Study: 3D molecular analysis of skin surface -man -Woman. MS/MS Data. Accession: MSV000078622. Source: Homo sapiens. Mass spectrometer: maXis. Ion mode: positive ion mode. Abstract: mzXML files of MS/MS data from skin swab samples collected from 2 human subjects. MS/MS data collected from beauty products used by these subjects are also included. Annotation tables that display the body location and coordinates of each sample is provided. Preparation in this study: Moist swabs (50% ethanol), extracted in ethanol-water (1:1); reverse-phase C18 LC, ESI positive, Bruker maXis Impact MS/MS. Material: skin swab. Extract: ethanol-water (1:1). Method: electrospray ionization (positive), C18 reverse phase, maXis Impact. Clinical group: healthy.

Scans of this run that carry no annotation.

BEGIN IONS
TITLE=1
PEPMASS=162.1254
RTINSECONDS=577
93.0916 14
131.0727 12
132.0841 12
133.0854 16
135.1045 13
138.9133 13
143.0844 13
145.0750 13
146.0880 11
147.0999 11
148.1154 16
159.0977 13
160.1210 14
162.1263 100
END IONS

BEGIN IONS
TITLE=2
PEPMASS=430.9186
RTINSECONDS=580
158.9638 65
158.9872 29
201.0754 29
223.0631 33
226.9500 100
228.9633 22
273.2955 24
275.2666 20
276.2746 11
359.1501 24
428.3192 31
429.2069 38
429.2772 23
429.3200 50
END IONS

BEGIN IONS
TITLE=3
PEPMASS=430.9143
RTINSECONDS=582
100.8975 45
135.1140 32
167.8354 28
220.1630 5
226.9531 100
227.9386 24
241.9818 51
263.1207 37
270.9815 38
327.8104 6
335.0167 34
359.0340 30
362.9288 32
405.0609 21
428.2666 36
428.3016 35
429.1732 40
429.2227 48
429.2722 27
429.3245 97
429.3794 28
END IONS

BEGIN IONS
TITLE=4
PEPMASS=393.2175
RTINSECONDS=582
276.0239 49
277.1293 58
279.9094 66
354.0359 78
359.2565 100
391.1932 58
391.2053 56
END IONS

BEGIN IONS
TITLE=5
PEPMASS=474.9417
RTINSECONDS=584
135.0035 61
136.0084 27
172.1193 27
225.9412 22
226.9431 25
228.7711 23
267.9562 30
268.9606 24
270.9792 88
271.0339 33
281.0927 37
290.9952 32
299.1005 25
301.0863 27
303.1072 43
336.1798 44
338.9565 27
342.0474 23
368.1378 23
405.1400 29
406.9688 23
409.2202 36
411.2680 39
413.2521 25
472.3093 58
473.1900 29
473.3415 100
474.9479 22
END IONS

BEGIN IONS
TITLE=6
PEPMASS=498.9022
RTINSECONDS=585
158.9698 41
161.1554 20
182.0606 23
226.9263 38
226.9508 100
227.0882 35
283.2622 27
294.9431 35
318.0821 32
344.1741 28
360.9103 27
362.9279 75
399.1451 43
427.0685 30
430.9105 55
438.2372 17
458.9454 26
464.7537 33
495.2371 38
495.2858 39
496.2253 18
496.3051 33
496.3627 23
496.3937 30
497.2300 29
497.2677 25
497.3475 30
497.3940 30
END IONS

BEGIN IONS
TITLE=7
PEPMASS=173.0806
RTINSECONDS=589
123.0004 9
144.0359 7
158.9823 9
165.1566 11
171.0710 5
173.0784 100
END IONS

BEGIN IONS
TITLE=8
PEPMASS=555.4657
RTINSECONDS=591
142.9397 100
156.0201 49
244.9691 40
253.2902 40
255.2387 42
265.9529 34
281.0124 33
284.0164 47
284.9160 37
286.9552 45
314.9974 37
329.2567 36
352.9019 50
354.0281 34
372.8955 31
449.9552 44
511.2829 31
551.2914 31
551.3615 32
552.3614 39
552.7737 37
553.2510 34
553.3073 32
553.3541 60
553.4243 42
553.8973 49
553.9394 59
555.4651 46
END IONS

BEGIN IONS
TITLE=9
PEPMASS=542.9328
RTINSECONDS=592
135.0025 42
135.1743 20
156.9815 38
200.9491 40
210.0526 29
226.9508 43
260.1113 13
267.8914 24
270.9757 100
271.9879 52
294.9319 56
295.8947 27
314.9952 42
338.9483 26
339.1572 44
406.9532 25
406.9974 35
440.2028 26
458.9466 27
474.9312 36
475.0960 28
476.3853 7
485.2793 39
512.8738 52
524.9968 20
528.1572 21
530.8821 28
540.3339 39
END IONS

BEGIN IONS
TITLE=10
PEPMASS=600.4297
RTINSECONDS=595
164.9220 34
200.9472 26
202.9970 33
226.9599 25
242.0009 31
256.9657 24
286.0904 36
298.0316 26
299.2043 31
310.2975 24
331.2106 23
362.9560 26
370.9391 24
400.9455 28
444.2753 24
451.3719 25
460.8665 25
464.9030 31
464.9337 30
488.9957 27
513.9609 25
516.9839 23
542.2601 23
568.2866 25
585.9813 26
589.7790 23
597.9220 37
600.4222 100
END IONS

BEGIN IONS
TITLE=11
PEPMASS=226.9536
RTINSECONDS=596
154.0652 10
154.1121 20
158.9656 100
186.1142 41
195.0931 22
198.1181 27
207.0464 24
215.0871 20
END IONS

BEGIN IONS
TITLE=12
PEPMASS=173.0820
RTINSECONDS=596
127.9521 10
157.0888 8
157.1087 12
157.1686 3
159.1058 11
173.0785 100
END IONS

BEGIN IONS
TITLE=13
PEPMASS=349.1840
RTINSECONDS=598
94.0449 15
115.0760 19
226.9478 12
251.1130 9
293.7588 16
304.0535 15
333.1655 5
344.2303 16
347.1373 26
349.1847 100
END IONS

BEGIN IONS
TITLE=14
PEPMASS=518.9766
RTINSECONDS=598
136.0036 41
243.9327 30
247.0166 30
270.9806 44
272.9767 33
313.0088 31
315.0042 69
315.1003 37
338.9546 47
347.1266 44
357.1428 40
380.9203 32
381.2974 44
382.3082 30
382.9844 36
401.0716 39
403.1788 36
447.9055 32
450.9856 38
455.3324 31
471.8597 31
474.2448 27
476.9531 37
502.3129 35
515.7519 41
516.3538 44
517.2310 27
517.3651 100
END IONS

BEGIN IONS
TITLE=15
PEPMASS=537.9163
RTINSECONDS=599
132.9823 49
135.0006 43
233.9289 42
263.9830 34
264.2741 48
265.9588 46
268.9667 42
270.9789 47
294.9360 46
303.1441 40
311.1769 53
313.2377 43
315.0093 100
362.9281 42
375.9993 35
381.1650 46
401.9394 81
450.9814 39
469.9317 48
472.9454 54
474.9428 39
510.5403 36
518.4918 42
530.6926 35
534.8453 45
535.1721 40
535.3276 43
535.7570 36
END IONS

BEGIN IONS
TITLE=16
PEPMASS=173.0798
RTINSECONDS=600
86.8476 55
107.0705 47
108.8302 31
165.9966 28
173.0771 100
END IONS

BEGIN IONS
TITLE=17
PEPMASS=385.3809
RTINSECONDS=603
170.0648 46
215.0627 32
217.0021 22
229.0745 46
253.0236 32
269.0838 15
277.0225 32
285.1909 29
322.3194 39
324.3267 75
325.3297 27
325.6725 17
326.3300 12
326.3588 9
346.3553 27
367.3619 46
383.2733 64
383.3006 38
383.3522 38
383.3805 36
383.4448 42
385.3786 100
END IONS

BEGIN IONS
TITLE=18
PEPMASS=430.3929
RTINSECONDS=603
101.1372 33
114.8962 30
158.9594 36
165.9938 27
192.9051 32
195.9772 13
208.1236 31
226.7430 38
226.9540 76
227.7991 24
234.8884 34
252.8685 33
292.0069 37
292.0783 32
311.2924 72
312.3044 19
319.1934 42
346.1035 26
387.1208 23
407.2446 22
427.2404 18
428.1706 10
428.2118 24
428.2612 27
428.2982 74
428.3741 36
430.3960 100
END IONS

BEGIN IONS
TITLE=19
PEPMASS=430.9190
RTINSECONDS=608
137.1443 11
158.9591 35
169.8299 22
226.9485 100
231.9887 10
234.9902 19
291.9229 10
294.9708 19
327.0032 16
365.1042 26
365.1609 20
365.1993 18
391.1024 17
415.2607 18
428.3937 23
428.9129 11
429.1849 21
429.3164 37
END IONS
